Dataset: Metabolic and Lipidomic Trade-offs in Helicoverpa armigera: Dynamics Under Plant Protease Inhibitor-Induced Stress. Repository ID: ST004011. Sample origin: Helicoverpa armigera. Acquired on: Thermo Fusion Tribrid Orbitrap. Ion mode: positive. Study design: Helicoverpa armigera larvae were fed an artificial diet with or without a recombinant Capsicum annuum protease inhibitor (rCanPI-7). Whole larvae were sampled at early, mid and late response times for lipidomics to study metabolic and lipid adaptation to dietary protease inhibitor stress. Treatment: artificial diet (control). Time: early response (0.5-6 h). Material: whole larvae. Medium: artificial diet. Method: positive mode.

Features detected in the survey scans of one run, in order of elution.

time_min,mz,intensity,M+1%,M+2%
8.88,679.9705,4.5e4,-,-
8.88,383.3309,3.7e4,-,-
8.91,403.3546,6.6e5,28,-
8.91,398.3992,3.4e5,25,-
8.91,975.6541,6.3e4,70,-
8.91,701.4820,6.0e4,84,-
8.91,617.4029,5.6e4,-,-
8.91,580.5028,5.0e4,-,-
8.94,536.5039,2.2e5,36,-
8.94,393.3363,1.2e5,32,-
8.94,659.5132,9.4e4,47,-
8.94,425.4103,9.3e4,-,-
8.94,636.5201,6.6e4,-,-
8.97,586.5044,7.3e5,40,7
8.97,731.4946,3.6e5,41,12
8.97,936.6200,1.7e5,56,20
8.97,398.3449,1.3e5,-,-
8.97,799.4829,1.3e5,46,-
8.97,867.4702,8.9e4,52,-
8.97,399.3473,7.3e4,-,-
8.97,941.5754,7.2e4,-,-
8.97,789.4537,6.4e4,-,-
8.97,935.4579,6.1e4,59,-
8.97,1003.4452,5.4e4,-,-
8.97,403.3781,4.3e4,-,-
8.97,613.4834,4.0e4,-,-
8.97,571.4938,3.9e4,-,-
8.97,657.4559,3.7e4,-,-
9.00,786.5287,1.3e5,54,-
9.00,607.4935,6.7e4,-,-
9.00,778.5599,5.9e4,-,-
9.00,837.6286,4.1e4,-,-
9.00,971.7025,4.1e4,-,-
9.00,623.5089,4.0e4,-,-
9.03,500.4675,9.0e4,-,-
9.03,597.5094,8.3e4,37,-
9.03,619.4925,8.0e4,-,-
9.03,651.4601,6.0e4,-,-
9.03,420.4048,5.7e4,-,-
9.03,365.3049,5.2e4,-,-
9.03,646.5040,4.9e4,-,-
9.03,679.4674,4.5e4,-,-
9.07,752.5231,5.5e5,46,13
9.07,820.6074,2.5e5,55,16
9.07,760.4925,1.3e5,43,-
9.07,695.5571,1.2e5,-,-
9.07,488.3946,1.0e5,-,-
9.07,639.4576,9.1e4,-,-
9.07,716.5679,9.0e4,47,-
9.07,493.3501,5.9e4,-,-
9.07,649.4911,5.6e4,-,-
9.07,429.3364,4.3e4,-,-
9.10,498.4883,8.2e5,33,7
9.10,802.5390,7.4e5,51,14
9.10,551.4673,3.4e5,36,-
9.10,569.4778,6.4e4,-,-
9.10,707.4453,5.8e4,-,-
9.10,505.4254,3.9e4,-,-
9.13,979.6852,2.6e5,-,-
9.13,547.5199,7.6e4,45,-
9.13,522.3170,6.6e4,-,-
9.13,507.4409,6.4e4,-,-
9.13,563.4674,5.8e4,-,-
9.16,505.2902,1.7e5,38,-
9.16,702.8639,6.2e4,-,-
9.19,758.4738,1.5e5,42,-
9.19,667.4163,1.0e5,-,-
9.19,780.4556,9.7e4,-,-
9.19,610.4682,9.5e4,-,-
9.19,599.4288,9.3e4,49,-
9.19,663.4598,8.5e4,47,-
9.19,640.4614,4.3e4,-,-
9.19,811.5697,4.1e4,68,-
9.19,602.4481,3.8e4,-,-
9.22,617.4755,9.4e5,37,-
9.22,407.3883,3.7e5,32,-
9.22,974.7297,2.8e5,74,-
9.22,742.5835,2.1e5,46,-
9.22,637.5151,2.1e5,43,-
9.22,429.3703,1.9e5,27,-
9.22,689.4757,1.3e5,48,-
9.22,442.4044,1.3e5,-,-
9.22,649.5157,1.3e5,46,-
9.22,595.4120,1.3e5,40,-
9.22,595.4937,1.2e5,-,-
9.22,589.4831,1.1e5,-,-
9.22,424.4149,1.0e5,-,-
9.22,747.5387,8.8e4,50,-
9.22,516.4411,8.7e4,-,-
9.22,354.3730,8.3e4,-,-
9.22,786.5646,7.2e4,-,-
9.22,573.4301,6.8e4,-,-
9.22,609.5089,6.8e4,-,-
9.22,582.4730,6.3e4,-,-
9.22,792.5762,5.6e4,-,-
9.22,507.4039,5.4e4,-,-
9.22,367.2478,5.0e4,-,-
9.22,770.5338,4.7e4,74,-
9.22,359.3519,4.6e4,-,-
9.22,633.4495,4.0e4,-,-
